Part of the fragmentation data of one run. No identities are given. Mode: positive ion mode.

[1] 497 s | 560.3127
138.0942 / 6 | 155.0242 / 7 | 155.0490 / 8 | 179.0515 / 6 | 186.0411 / 6 | 187.0440 / 6 | 247.1418 / 8 | 257.0745 / 6 | 277.1161 / 9 | 288.9188 / 8
411.2185 / 8 | 441.2604 / 6 | 463.1948 / 7 | 475.2720 / 7 | 478.2535 / 12 | 479.2346 / 6 | 480.2271 / 8 | 495.2323 / 7 | 528.4393 / 8 | 557.3546 / 6
558.3346 / 10 | 560.3113 / 100

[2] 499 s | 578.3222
226.9548 / 17 | 245.0677 / 15 | 279.1900 / 21 | 336.0826 / 14 | 365.2131 / 16 | 398.2307 / 19 | 406.2085 / 38 | 414.2584 / 19 | 419.1902 / 19 | 420.1885 / 22
421.1840 / 25 | 442.2563 / 72 | 443.2628 / 43 | 448.1870 / 100 | 449.1864 / 17 | 450.1818 / 29 | 477.2334 / 29 | 478.2335 / 57 | 479.2325 / 19 | 480.2353 / 28
576.3057 / 37 | 578.3165 / 73

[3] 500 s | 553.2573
90.0545 / 7 | 99.0828 / 8 | 154.0488 / 6 | 159.0134 / 6 | 180.0219 / 7 | 182.0372 / 7 | 214.1539 / 7 | 288.9456 / 7 | 296.1059 / 13 | 322.1214 / 7
335.1172 / 6 | 360.2653 / 7 | 372.2144 / 7 | 388.2069 / 11 | 419.1824 / 9 | 419.2586 / 8 | 423.2118 / 8 | 424.2809 / 7 | 438.2439 / 7 | 550.2892 / 8
551.3116 / 7 | 553.2554 / 100

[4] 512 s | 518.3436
149.0670 / 69 | 169.1127 / 55 | 217.0815 / 66 | 226.9509 / 53 | 228.0584 / 56 | 270.3139 / 61 | 271.0807 / 56 | 278.2199 / 51 | 285.2570 / 79 | 286.2426 / 61
305.2054 / 60 | 369.2489 / 51 | 370.2743 / 56 | 376.2175 / 56 | 400.8376 / 52 | 401.1683 / 61 | 408.8247 / 52 | 410.1656 / 60 | 416.7281 / 79 | 458.3294 / 78
515.3643 / 100 | 516.3751 / 58

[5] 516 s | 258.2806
97.0650 / 7 | 112.1162 / 8 | 123.1190 / 7 | 129.9834 / 6 | 131.1091 / 6 | 137.1348 / 6 | 156.1112 / 9 | 183.8573 / 6 | 207.1694 / 5 | 213.1331 / 8
214.9818 / 7 | 219.0975 / 9 | 223.0586 / 5 | 225.1352 / 8 | 238.0397 / 6 | 240.2645 / 6 | 250.0532 / 6 | 254.9636 / 6 | 256.2667 / 6 | 258.2792 / 100

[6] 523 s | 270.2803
109.1068 / 6 | 121.1003 / 5 | 126.0907 / 5 | 178.0861 / 7 | 185.0354 / 5 | 205.0596 / 6 | 206.9302 / 5 | 207.1735 / 5 | 208.9214 / 5 | 213.1271 / 5
224.2133 / 6 | 230.2482 / 5 | 235.2387 / 5 | 249.0502 / 5 | 270.2793 / 100

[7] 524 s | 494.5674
158.9606 / 9 | 210.1109 / 9 | 220.9317 / 8 | 225.1140 / 6 | 226.9551 / 10 | 227.1007 / 5 | 238.1069 / 8 | 255.2333 / 8 | 270.3229 / 7 | 274.8084 / 6
288.9254 / 6 | 317.8038 / 5 | 394.2397 / 5 | 395.1292 / 6 | 411.2178 / 5 | 420.8569 / 6 | 447.2445 / 5 | 460.2139 / 6 | 477.3774 / 6 | 492.3000 / 8
492.5493 / 9 | 494.5663 / 100

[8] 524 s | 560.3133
155.1354 / 4 | 164.0559 / 3 | 207.0199 / 6 | 260.2004 / 6 | 278.2047 / 5 | 279.2267 / 3 | 290.3372 / 4 | 301.2097 / 4 | 306.2047 / 100 | 306.3136 / 3
307.2065 / 20 | 325.0311 / 4 | 396.2652 / 3 | 426.2601 / 14 | 427.2659 / 5 | 460.2227 / 9 | 461.2287 / 11 | 462.2335 / 4 | 463.2255 / 5 | 524.3257 / 4
525.3397 / 4 | 560.3125 / 22

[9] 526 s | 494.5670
152.9942 / 4 | 191.1041 / 6 | 226.9528 / 10 | 239.1214 / 4 | 241.1806 / 4 | 254.9856 / 5 | 288.9185 / 4 | 294.9348 / 6 | 305.2351 / 4 | 353.2297 / 5
366.1469 / 4 | 371.7845 / 4 | 393.7936 / 5 | 396.8637 / 4 | 400.9094 / 5 | 405.2879 / 6 | 441.2809 / 5 | 472.3732 / 3 | 474.2916 / 5 | 492.1061 / 4
492.4019 / 5 | 494.5679 / 100

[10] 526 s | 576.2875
159.0189 / 20 | 213.7929 / 8 | 242.1556 / 10 | 273.0302 / 9 | 292.0861 / 9 | 299.0854 / 9 | 301.1778 / 12 | 322.1769 / 100 | 323.1808 / 29 | 324.1315 / 10
324.1715 / 14 | 339.1470 / 8 | 442.2367 / 33 | 443.2339 / 15 | 443.3105 / 10 | 464.9174 / 9 | 476.1971 / 11 | 477.2033 / 15 | 479.1997 / 18 | 499.3007 / 8
573.3911 / 8 | 576.2828 / 40

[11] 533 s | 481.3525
102.0901 / 9 | 167.0361 / 9 | 168.0560 / 8 | 205.1195 / 8 | 206.9846 / 8 | 216.0771 / 8 | 226.9540 / 7 | 237.1149 / 11 | 247.1009 / 8 | 265.1251 / 7
284.2958 / 8 | 290.1442 / 8 | 317.1446 / 7 | 320.0997 / 7 | 344.2782 / 8 | 412.1911 / 7 | 414.9955 / 8 | 456.8091 / 8 | 464.5400 / 8 | 478.2310 / 17
479.2552 / 8 | 481.3495 / 100

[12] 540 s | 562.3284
143.0487 / 3 | 189.0526 / 3 | 305.1969 / 3 | 306.2052 / 100 | 307.2077 / 25 | 308.2096 / 4 | 394.2323 / 2 | 425.2514 / 3 | 426.2625 / 16 | 427.2652 / 5
460.2241 / 8 | 461.2276 / 8 | 462.2267 / 4 | 463.2269 / 2 | 560.3097 / 6 | 562.3268 / 22

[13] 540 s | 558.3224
277.1041 / 4 | 278.2125 / 3 | 279.1956 / 4 | 290.0572 / 2 | 305.1950 / 4 | 306.2051 / 100 | 307.2038 / 5 | 307.8581 / 3 | 310.1526 / 3 | 394.2312 / 4
411.1732 / 2 | 414.2656 / 2 | 424.2430 / 4 | 426.2604 / 8 | 426.8088 / 3 | 427.2670 / 3 | 457.2240 / 3 | 460.2194 / 23 | 461.2294 / 7 | 462.2340 / 3
524.3375 / 3 | 555.3577 / 3

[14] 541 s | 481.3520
154.8059 / 4 | 168.0713 / 5 | 185.1327 / 9 | 220.9448 / 3 | 256.2802 / 5 | 258.2270 / 4 | 305.2279 / 4 | 313.1881 / 3 | 321.8354 / 5 | 340.3680 / 4
368.2589 / 4 | 377.2020 / 4 | 381.2890 / 4 | 387.8299 / 4 | 391.2426 / 4 | 433.3329 / 4 | 438.2677 / 4 | 441.2010 / 4 | 443.1299 / 4 | 443.2976 / 3
444.1777 / 4 | 481.3514 / 100

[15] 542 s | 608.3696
256.1346 / 20 | 291.2178 / 38 | 323.2070 / 18 | 368.2555 / 22 | 376.2056 / 19 | 384.2536 / 88 | 399.2734 / 48 | 400.2828 / 61 | 401.2856 / 40 | 431.2639 / 24
432.2709 / 17 | 434.2361 / 23 | 435.2507 / 100 | 436.2529 / 49 | 437.2521 / 40 | 494.2654 / 96 | 495.2698 / 19 | 496.2598 / 34 | 497.2778 / 22 | 534.3358 / 50
536.3275 / 39 | 608.3644 / 29

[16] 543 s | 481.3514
121.1026 / 5 | 204.0891 / 4 | 228.2345 / 4 | 256.2610 / 4 | 285.0991 / 4 | 288.9231 / 4 | 317.1197 / 4 | 323.2244 / 7 | 328.1778 / 5 | 341.2396 / 4
379.2571 / 4 | 381.3042 / 5 | 388.8537 / 4 | 397.1175 / 5 | 413.2744 / 4 | 414.2621 / 5 | 444.2578 / 4 | 464.3770 / 4 | 464.5528 / 5 | 478.2491 / 4
479.2378 / 6 | 481.3503 / 100

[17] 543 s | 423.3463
67.0801 / 8 | 103.0514 / 7 | 148.0722 / 6 | 166.0397 / 7 | 168.0457 / 8 | 169.0428 / 7 | 207.1879 / 8 | 271.8905 / 6 | 276.1131 / 6 | 290.1475 / 7
290.9106 / 6 | 332.2239 / 6 | 339.2422 / 8 | 353.2559 / 6 | 356.2167 / 7 | 384.2335 / 7 | 385.2639 / 6 | 386.2665 / 20 | 392.2302 / 6 | 415.2508 / 6
420.8408 / 8 | 423.3448 / 100

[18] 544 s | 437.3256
126.9816 / 7 | 134.0992 / 8 | 184.8937 / 8 | 185.0409 / 9 | 195.1274 / 7 | 237.0736 / 8 | 237.1165 / 7 | 261.2450 / 8 | 269.1057 / 8 | 275.0132 / 7
276.1826 / 9 | 301.2055 / 8 | 308.1310 / 8 | 314.8490 / 9 | 371.2019 / 5 | 374.2711 / 9 | 381.2945 / 8 | 408.2457 / 9 | 437.3240 / 100

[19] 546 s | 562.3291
278.2106 / 4 | 306.2050 / 100 | 307.2083 / 16 | 308.2136 / 2 | 425.2488 / 2 | 426.2624 / 12 | 427.2667 / 5 | 460.2230 / 7 | 461.2282 / 5 | 462.2244 / 3
526.3514 / 3 | 562.3273 / 19

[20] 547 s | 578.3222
139.8625 / 12 | 257.0834 / 14 | 279.1970 / 15 | 287.1258 / 40 | 306.2029 / 14 | 322.1794 / 30 | 338.0965 / 12 | 356.2329 / 17 | 392.1916 / 24 | 444.2613 / 20
445.2841 / 14 | 475.2664 / 13 | 479.2411 / 54 | 480.2448 / 51 | 481.2431 / 25 | 482.2467 / 28 | 509.2463 / 12 | 542.3461 / 93 | 543.3481 / 25 | 576.3688 / 17
576.3994 / 23 | 578.3201 / 100

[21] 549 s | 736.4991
141.0938 / 7 | 158.9656 / 7 | 192.1038 / 11 | 226.9523 / 7 | 254.0966 / 7 | 279.1915 / 9 | 285.2487 / 11 | 288.9183 / 8 | 340.8015 / 7 | 358.1004 / 10
371.1668 / 8 | 386.2407 / 7 | 409.1223 / 9 | 414.2537 / 9 | 479.3719 / 11 | 522.5931 / 8 | 550.3401 / 9 | 647.8364 / 10 | 675.9756 / 8 | 676.3896 / 8
685.5960 / 8 | 736.4960 / 100

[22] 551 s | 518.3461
184.8917 / 58 | 190.0435 / 46 | 226.9500 / 78 | 242.9269 / 56 | 243.9427 / 47 | 260.0880 / 49 | 262.1813 / 64 | 270.3150 / 59 | 277.0757 / 47 | 278.2295 / 57
314.8484 / 75 | 372.1485 / 68 | 437.2267 / 65 | 444.2488 / 63 | 453.2946 / 57 | 462.9068 / 52 | 482.7833 / 57 | 493.1963 / 47 | 500.3350 / 63 | 515.3083 / 59
515.3493 / 77 | 518.3399 / 100

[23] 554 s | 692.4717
134.9899 / 8 | 226.9518 / 9 | 260.1973 / 6 | 301.1741 / 7 | 302.1764 / 7 | 313.2513 / 7 | 362.1445 / 7 | 395.9008 / 9 | 476.3693 / 10 | 478.2255 / 9
481.5208 / 8 | 482.9934 / 7 | 498.8958 / 8 | 537.8824 / 8 | 549.3928 / 7 | 553.7763 / 7 | 589.8483 / 9 | 591.2700 / 7 | 613.9236 / 8 | 629.8718 / 7
675.4324 / 6 | 692.4705 / 100

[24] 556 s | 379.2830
107.9706 / 7 | 109.0630 / 6 | 125.0982 / 6 | 158.9704 / 6 | 177.1205 / 7 | 193.1253 / 9 | 203.1688 / 6 | 216.7704 / 7 | 220.1733 / 7 | 234.1915 / 10
234.2171 / 6 | 242.9206 / 6 | 248.1682 / 6 | 262.9163 / 6 | 267.1880 / 7 | 279.1945 / 100 | 281.2046 / 13 | 307.2193 / 6 | 315.2227 / 7 | 335.2987 / 6
377.1436 / 7 | 377.2635 / 7

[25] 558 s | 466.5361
125.0583 / 2 | 127.1542 / 2 | 128.0150 / 2 | 135.0015 / 2 | 142.0787 / 2 | 158.9658 / 2 | 181.0778 / 2 | 220.1056 / 2 | 247.1226 / 2 | 268.2964 / 2
270.7236 / 2 | 337.7082 / 2 | 395.9958 / 2 | 400.3873 / 2 | 414.4805 / 2 | 441.8492 / 2 | 451.2130 / 2 | 460.1605 / 2 | 463.2807 / 2 | 464.2130 / 2
464.5311 / 2 | 466.5340 / 100

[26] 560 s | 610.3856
256.1319 / 16 | 260.1982 / 17 | 291.2176 / 29 | 323.2098 / 22 | 376.1998 / 18 | 384.2505 / 46 | 385.2558 / 17 | 399.2742 / 40 | 400.2823 / 62 | 401.2886 / 37
431.2670 / 29 | 435.2524 / 100 | 436.2580 / 53 | 437.2493 / 45 | 438.2565 / 15 | 467.2419 / 14 | 494.2652 / 77 | 495.2671 / 29 | 496.2643 / 30 | 534.3300 / 23
536.3376 / 16 | 610.3867 / 53

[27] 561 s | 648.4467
150.1278 / 8 | 158.9679 / 8 | 209.1397 / 9 | 211.0577 / 7 | 221.1516 / 8 | 226.9489 / 7 | 306.8950 / 10 | 330.1700 / 9 | 340.3714 / 7 | 357.1479 / 8
379.9155 / 8 | 396.2211 / 8 | 447.9091 / 12 | 452.2275 / 8 | 456.8303 / 7 | 462.2389 / 9 | 498.8952 / 8 | 515.9768 / 8 | 535.2827 / 9 | 539.8681 / 9
585.8097 / 8 | 648.4462 / 100

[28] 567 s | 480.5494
97.0962 / 17 | 102.0920 / 14 | 144.0804 / 17 | 197.0861 / 20 | 203.0668 / 18 | 216.9171 / 13 | 228.2315 / 13 | 229.2798 / 24 | 256.2635 / 25 | 256.2993 / 20
288.7423 / 17 | 288.9182 / 17 | 311.2470 / 16 | 312.3151 / 14 | 321.9782 / 19 | 358.8801 / 14 | 371.1628 / 16 | 429.7697 / 14 | 478.2234 / 22 | 478.2733 / 14
478.3516 / 26 | 480.5493 / 100

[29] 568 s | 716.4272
158.9626 / 12 | 174.9413 / 8 | 226.9511 / 21 | 235.1332 / 6 | 243.1699 / 6 | 244.1623 / 7 | 298.9604 / 7 | 307.1595 / 7 | 377.1237 / 7 | 378.9110 / 7
423.2593 / 7 | 432.2389 / 7 | 444.8478 / 11 | 454.1371 / 7 | 460.2245 / 9 | 466.5370 / 9 | 478.2982 / 7 | 580.7723 / 6 | 664.4759 / 8 | 698.4182 / 7
713.4461 / 11 | 716.4229 / 100

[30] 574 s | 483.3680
202.1205 / 4 | 208.9382 / 4 | 228.2320 / 9 | 256.2585 / 11 | 401.8251 / 4 | 412.1172 / 5 | 413.0226 / 4 | 415.0308 / 4 | 419.0618 / 3 | 438.4919 / 4
441.3005 / 3 | 443.2590 / 4 | 443.4098 / 5 | 461.4474 / 5 | 477.7504 / 4 | 480.5120 / 12 | 480.5477 / 34 | 481.2187 / 4 | 481.2492 / 7 | 481.5172 / 22
481.5513 / 16 | 483.3649 / 100

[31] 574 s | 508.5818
226.9503 / 16 | 254.2959 / 10 | 288.9211 / 7 | 306.8944 / 7 | 324.8905 / 11 | 376.8767 / 7 | 384.1544 / 10 | 443.1668 / 11 | 443.4517 / 11 | 505.3183 / 9
506.2574 / 7 | 506.3624 / 10 | 506.5720 / 8 | 508.5807 / 100

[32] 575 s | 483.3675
168.8924 / 7 | 228.2412 / 6 | 254.2420 / 7 | 256.2671 / 9 | 280.9075 / 8 | 290.9472 / 7 | 312.3252 / 7 | 355.1537 / 7 | 371.1588 / 5 | 373.8775 / 7
384.7944 / 8 | 387.2417 / 7 | 480.2390 / 10 | 480.4029 / 6 | 480.5141 / 52 | 480.5457 / 100 | 481.2569 / 23 | 481.3523 / 4 | 481.4196 / 6 | 481.5202 / 42
481.5528 / 46 | 483.3643 / 94

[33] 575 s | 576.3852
153.0504 / 10 | 218.0848 / 9 | 226.9512 / 12 | 254.0929 / 9 | 254.1373 / 8 | 260.1872 / 8 | 303.0551 / 10 | 336.1297 / 8 | 337.2360 / 10 | 372.1673 / 10
392.1941 / 18 | 394.1930 / 12 | 399.2487 / 11 | 421.2563 / 10 | 447.8962 / 9 | 529.1583 / 8 | 554.8107 / 10 | 565.3922 / 8 | 565.8986 / 11 | 573.2068 / 9
573.8389 / 9 | 576.3830 / 100

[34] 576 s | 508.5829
226.9540 / 10 | 228.2202 / 7 | 242.2820 / 5 | 251.0949 / 5 | 252.1302 / 7 | 296.1873 / 6 | 306.8980 / 15 | 313.3036 / 5 | 332.8109 / 6 | 376.1703 / 6
381.1924 / 7 | 414.1922 / 6 | 421.2154 / 6 | 438.2504 / 5 | 449.4050 / 7 | 449.8185 / 6 | 465.2596 / 5 | 467.1629 / 6 | 482.8352 / 6 | 490.2924 / 8
506.5701 / 7 | 508.5761 / 100

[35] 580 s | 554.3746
214.1558 / 5 | 222.0638 / 6 | 288.9379 / 6 | 307.2469 / 7 | 331.1104 / 6 | 336.1843 / 6 | 345.1416 / 8 | 346.2292 / 6 | 352.8997 / 6 | 365.2089 / 18
385.1690 / 6 | 420.8867 / 8 | 425.2268 / 6 | 490.5829 / 8 | 500.2022 / 6 | 504.0546 / 6 | 521.3007 / 7 | 551.8896 / 10 | 552.3011 / 10 | 552.3505 / 9
552.3990 / 7 | 554.3712 / 100

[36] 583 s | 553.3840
201.0079 / 7 | 209.0508 / 8 | 222.0631 / 14 | 226.9478 / 12 | 238.9029 / 7 | 250.0686 / 10 | 284.8101 / 9 | 356.2765 / 9 | 362.2293 / 11 | 363.3387 / 8
365.2082 / 37 | 366.2106 / 9 | 367.2077 / 14 | 397.1960 / 14 | 470.9130 / 9 | 483.3391 / 10 | 536.8586 / 8 | 543.3837 / 8 | 549.8408 / 8 | 550.6273 / 7
551.3435 / 13 | 553.3817 / 100

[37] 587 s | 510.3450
90.9763 / 7 | 158.9704 / 10 | 226.9476 / 6 | 241.2735 / 7 | 270.3076 / 6 | 278.8770 / 6 | 290.9237 / 8 | 313.2615 / 6 | 327.0428 / 6 | 329.2415 / 8
371.1648 / 7 | 372.1638 / 6 | 402.7954 / 8 | 413.2535 / 6 | 440.3443 / 7 | 441.1609 / 7 | 492.5865 / 6 | 493.5541 / 8 | 499.3488 / 6 | 505.2443 / 6
508.5787 / 100 | 510.3405 / 64

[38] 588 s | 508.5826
184.8834 / 10 | 188.0952 / 9 | 202.0046 / 8 | 226.9537 / 8 | 254.1405 / 7 | 256.2992 / 6 | 284.3061 / 9 | 329.2413 / 8 | 357.1552 / 8 | 371.1603 / 6
394.9544 / 7 | 402.9868 / 7 | 408.2567 / 16 | 441.3036 / 8 | 442.3296 / 8 | 490.5392 / 8 | 497.1942 / 10 | 505.3200 / 10 | 505.3602 / 8 | 506.6135 / 9
508.5796 / 100

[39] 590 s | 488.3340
133.9837 / 11 | 135.0800 / 9 | 148.9429 / 8 | 158.9655 / 11 | 210.1165 / 11 | 236.9200 / 8 | 239.1057 / 9 | 239.8940 / 13 | 276.1987 / 11 | 351.7013 / 11
373.2164 / 11 | 420.8810 / 10 | 431.3922 / 11 | 455.9052 / 13 | 476.4081 / 12 | 477.8554 / 11 | 480.4775 / 13 | 485.3852 / 13 | 485.7915 / 9 | 486.3466 / 18
486.4452 / 9 | 488.3312 / 100

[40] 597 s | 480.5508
194.9326 / 3 | 209.0363 / 3 | 226.9837 / 3 | 242.9270 / 4 | 256.3081 / 3 | 257.2567 / 3 | 269.0269 / 4 | 282.8589 / 3 | 355.3793 / 3 | 375.1719 / 3
375.8698 / 3 | 391.8250 / 3 | 413.2694 / 6 | 415.2910 / 3 | 434.0207 / 4 | 444.3032 / 3 | 444.8028 / 3 | 445.7727 / 3 | 473.4898 / 3 | 478.2348 / 5
478.5196 / 3 | 480.5479 / 100

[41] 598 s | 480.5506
135.0755 / 4 | 219.9668 / 3 | 228.2363 / 3 | 228.2656 / 3 | 242.2793 / 3 | 244.0883 / 3 | 256.2684 / 5 | 256.2961 / 3 | 270.3148 / 3 | 286.2995 / 3
293.1342 / 3 | 298.3113 / 3 | 311.2927 / 3 | 323.1969 / 3 | 343.1373 / 4 | 371.1719 / 3 | 411.4356 / 3 | 464.4881 / 3 | 467.3744 / 3 | 477.3548 / 5
478.2354 / 3 | 480.5483 / 100

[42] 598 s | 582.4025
175.9548 / 8 | 184.8891 / 6 | 226.9563 / 7 | 226.9897 / 6 | 240.8999 / 6 | 285.2232 / 7 | 289.2362 / 8 | 320.8616 / 7 | 381.1807 / 11 | 382.1779 / 6
383.1863 / 9 | 394.2040 / 7 | 395.1805 / 7 | 439.3514 / 6 | 447.9052 / 6 | 462.2380 / 12 | 513.4763 / 8 | 579.5565 / 9 | 579.6708 / 6 | 580.4334 / 8
580.6285 / 7 | 582.4030 / 100

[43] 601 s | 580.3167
173.1604 / 17 | 176.0262 / 14 | 226.9515 / 35 | 299.1439 / 15 | 306.1989 / 16 | 307.8830 / 17 | 308.1414 / 13 | 308.8858 / 20 | 362.9366 / 16 | 378.2090 / 13
381.1825 / 100 | 382.1875 / 25 | 383.1783 / 36 | 384.1861 / 28 | 394.1847 / 13 | 413.1694 / 15 | 413.2179 / 14 | 447.9016 / 17 | 452.2157 / 15 | 479.2622 / 14
480.2630 / 20 | 482.2574 / 25

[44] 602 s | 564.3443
158.9653 / 5 | 168.1397 / 5 | 222.0664 / 11 | 223.0744 / 5 | 226.9544 / 9 | 330.2413 / 14 | 334.1906 / 6 | 346.2351 / 7 | 350.1876 / 6 | 362.2298 / 7
362.9281 / 8 | 365.2096 / 100 | 366.2141 / 23 | 367.2072 / 33 | 368.2090 / 8 | 397.1991 / 29 | 398.2071 / 5 | 399.1990 / 8 | 428.3146 / 20 | 464.2903 / 54
465.2941 / 18 | 466.2894 / 20

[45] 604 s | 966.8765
106.9517 / 4 | 226.9583 / 8 | 263.9597 / 4 | 362.9370 / 6 | 430.9008 / 4 | 437.1522 / 4 | 458.2567 / 4 | 483.7154 / 5 | 492.7549 / 4 | 494.5657 / 100
495.2578 / 4 | 495.3004 / 40 | 495.3805 / 7 | 495.5690 / 38 | 496.3022 / 11 | 496.5656 / 9 | 513.3187 / 4 | 555.6745 / 4 | 753.8308 / 5 | 760.8125 / 4
896.7474 / 4 | 966.8810 / 7

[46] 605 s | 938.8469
57.0718 / 8 | 158.9656 / 9 | 226.9541 / 17 | 242.9395 / 7 | 306.8989 / 7 | 316.8786 / 7 | 330.8325 / 8 | 335.2007 / 8 | 345.1387 / 8 | 358.1531 / 8
362.9260 / 11 | 430.9154 / 7 | 447.8970 / 7 | 465.1703 / 7 | 466.5333 / 100 | 467.5354 / 35 | 468.5454 / 9 | 498.9137 / 9 | 659.8542 / 7 | 683.3262 / 7
837.1889 / 7 | 855.4403 / 7

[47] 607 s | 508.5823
242.2518 / 5 | 243.7282 / 5 | 246.8602 / 4 | 271.3332 / 4 | 284.3319 / 4 | 288.9287 / 4 | 321.1830 / 4 | 338.2024 / 4 | 351.3364 / 4 | 352.4188 / 4
360.3145 / 3 | 371.1940 / 8 | 391.0346 / 4 | 404.3473 / 5 | 410.4761 / 4 | 413.2635 / 13 | 423.1669 / 4 | 442.8792 / 4 | 492.5552 / 3 | 505.3975 / 4
506.5600 / 5 | 508.5807 / 100

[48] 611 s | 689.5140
115.1107 / 8 | 128.1568 / 8 | 158.9580 / 8 | 162.9414 / 8 | 340.9114 / 8 | 360.1665 / 8 | 362.3488 / 9 | 416.8738 / 9 | 433.2498 / 9 | 440.8875 / 8
479.2310 / 8 | 481.0491 / 10 | 495.3020 / 8 | 545.3842 / 10 | 553.8463 / 9 | 625.8577 / 8 | 631.3854 / 8 | 633.1316 / 9 | 672.9675 / 9 | 685.3975 / 8
687.4254 / 13 | 689.5148 / 100

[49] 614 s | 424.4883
135.0802 / 19 | 152.1062 / 32 | 154.1134 / 18 | 162.9058 / 16 | 171.0613 / 16 | 188.0841 / 17 | 190.0836 / 19 | 198.0761 / 17 | 288.9222 / 16 | 340.2064 / 17
341.2105 / 28 | 357.1521 / 29 | 381.2433 / 18 | 385.2790 / 15 | 390.3142 / 20 | 391.3094 / 19 | 394.2448 / 39 | 395.2357 / 16 | 418.5045 / 21 | 422.2988 / 17
422.7814 / 18 | 424.4881 / 100

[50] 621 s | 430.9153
90.9782 / 10 | 98.1322 / 7 | 128.1342 / 7 | 136.8712 / 7 | 158.9629 / 15 | 216.1030 / 8 | 226.9514 / 100 | 226.9865 / 8 | 228.9574 / 9 | 320.8725 / 13
322.8461 / 8 | 362.9207 / 8 | 393.3745 / 8 | 397.2556 / 11 | 411.4393 / 8 | 428.2845 / 34 | 428.7386 / 10 | 429.2878 / 17 | 429.3650 / 9

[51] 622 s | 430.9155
104.0089 / 5 | 123.1209 / 5 | 145.0876 / 5 | 158.9637 / 11 | 179.1843 / 6 | 226.9525 / 100 | 227.9543 / 5 | 246.1631 / 5 | 293.8398 / 5 | 294.9354 / 6
296.0165 / 5 | 311.2906 / 7 | 318.8829 / 6 | 350.9331 / 6 | 427.2776 / 4 | 428.0018 / 6 | 428.2921 / 5 | 429.2212 / 6 | 429.3210 / 17

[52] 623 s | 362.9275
90.9764 / 9 | 138.0917 / 9 | 158.9658 / 52 | 161.0447 / 6 | 170.9158 / 6 | 222.0614 / 7 | 226.9535 / 100 | 227.9533 / 5 | 252.8773 / 8 | 263.1257 / 8
265.2286 / 10 | 277.1721 / 9 | 285.1024 / 6 | 318.8851 / 6 | 335.1935 / 10 | 360.3234 / 12 | 361.1593 / 15 | 361.2374 / 19 | 361.3307 / 21

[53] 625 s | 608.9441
66.9223 / 54 | 118.1258 / 69 | 129.9930 / 56 | 160.9719 / 50 | 173.1530 / 51 | 174.1678 / 54 | 180.1478 / 61 | 197.9845 / 55 | 200.9549 / 52 | 214.1631 / 74
242.9217 / 61 | 243.1792 / 55 | 256.2302 / 58 | 293.1284 / 54 | 362.9224 / 52 | 405.2487 / 52 | 427.2751 / 54 | 429.1404 / 70 | 525.4507 / 65 | 540.9020 / 70
606.4310 / 88 | 608.9406 / 100

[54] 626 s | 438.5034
185.8920 / 17 | 226.9453 / 15 | 284.8175 / 15 | 302.1668 / 14 | 315.1566 / 12 | 370.0070 / 16 | 371.1629 / 18 | 372.1574 / 23 | 390.2486 / 15 | 438.5040 / 100

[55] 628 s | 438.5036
149.0954 / 9 | 215.2590 / 7 | 242.2827 / 8 | 262.9395 / 9 | 271.1285 / 7 | 301.1676 / 8 | 320.8514 / 9 | 326.8097 / 11 | 371.1631 / 6 | 372.1646 / 7
372.2989 / 8 | 407.7112 / 9 | 408.2612 / 7 | 408.6841 / 9 | 436.4926 / 6 | 438.5024 / 100

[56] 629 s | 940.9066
80.9393 / 5 | 82.8697 / 5 | 226.9501 / 12 | 294.9635 / 5 | 314.9903 / 5 | 324.8055 / 5 | 327.9798 / 5 | 388.8774 / 7 | 430.9104 / 5 | 466.5323 / 5
494.5636 / 5 | 520.5801 / 5 | 521.5797 / 8 | 522.5984 / 100 | 523.5996 / 50 | 524.6061 / 15 | 524.6608 / 5 | 526.5905 / 6 | 566.8997 / 9 | 578.7720 / 5
770.8688 / 6 | 859.8350 / 5

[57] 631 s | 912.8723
212.2217 / 7 | 226.9524 / 8 | 227.9592 / 6 | 238.9583 / 6 | 314.8770 / 6 | 362.9273 / 9 | 401.3994 / 7 | 413.2743 / 6 | 430.9153 / 6 | 438.5012 / 6
457.5330 / 6 | 492.3929 / 6 | 494.5677 / 100 | 495.5679 / 38 | 496.2595 / 6 | 496.5721 / 31 | 498.3095 / 6 | 500.8045 / 6 | 556.7680 / 7 | 575.1104 / 6
601.1964 / 7 | 909.6553 / 8

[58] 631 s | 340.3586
95.0872 / 6 | 209.1084 / 5 | 221.2230 / 5 | 227.0348 / 6 | 281.8894 / 5 | 301.0844 / 6 | 303.2997 / 5 | 335.0077 / 6 | 338.0990 / 5 | 338.3396 / 9
340.3574 / 100

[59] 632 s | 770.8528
150.0619 / 9 | 158.9617 / 9 | 173.1573 / 10 | 226.8934 / 9 | 226.9498 / 100 | 227.2622 / 13 | 227.9524 / 10 | 228.9662 / 8 | 294.9478 / 10 | 297.1092 / 10
337.1337 / 9 | 354.0558 / 13 | 362.9254 / 11 | 430.8174 / 10 | 430.9139 / 26 | 498.8968 / 32 | 499.9030 / 11 | 566.8852 / 32 | 634.8753 / 21 | 635.8675 / 15
702.8600 / 11 | 770.8456 / 12

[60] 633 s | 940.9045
138.9628 / 4 | 158.9638 / 6 | 186.0649 / 4 | 226.9526 / 14 | 294.9394 / 4 | 320.8647 / 4 | 362.9225 / 7 | 371.1660 / 4 | 430.9098 / 6 | 498.8969 / 4
515.1948 / 4 | 520.5856 / 6 | 522.5973 / 100 | 523.5994 / 55 | 523.6752 / 7 | 524.6044 / 6 | 566.8818 / 6 | 591.3850 / 4 | 634.8730 / 6 | 635.8826 / 6
770.8640 / 6 | 838.8635 / 4

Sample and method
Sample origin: Cyanobacteria
Acquired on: maXis
Preparation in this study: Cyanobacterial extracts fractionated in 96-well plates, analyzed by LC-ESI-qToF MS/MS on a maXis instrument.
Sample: method: LC-ESI-qToF MS/MS, maXis
Project: Cyanobacteria
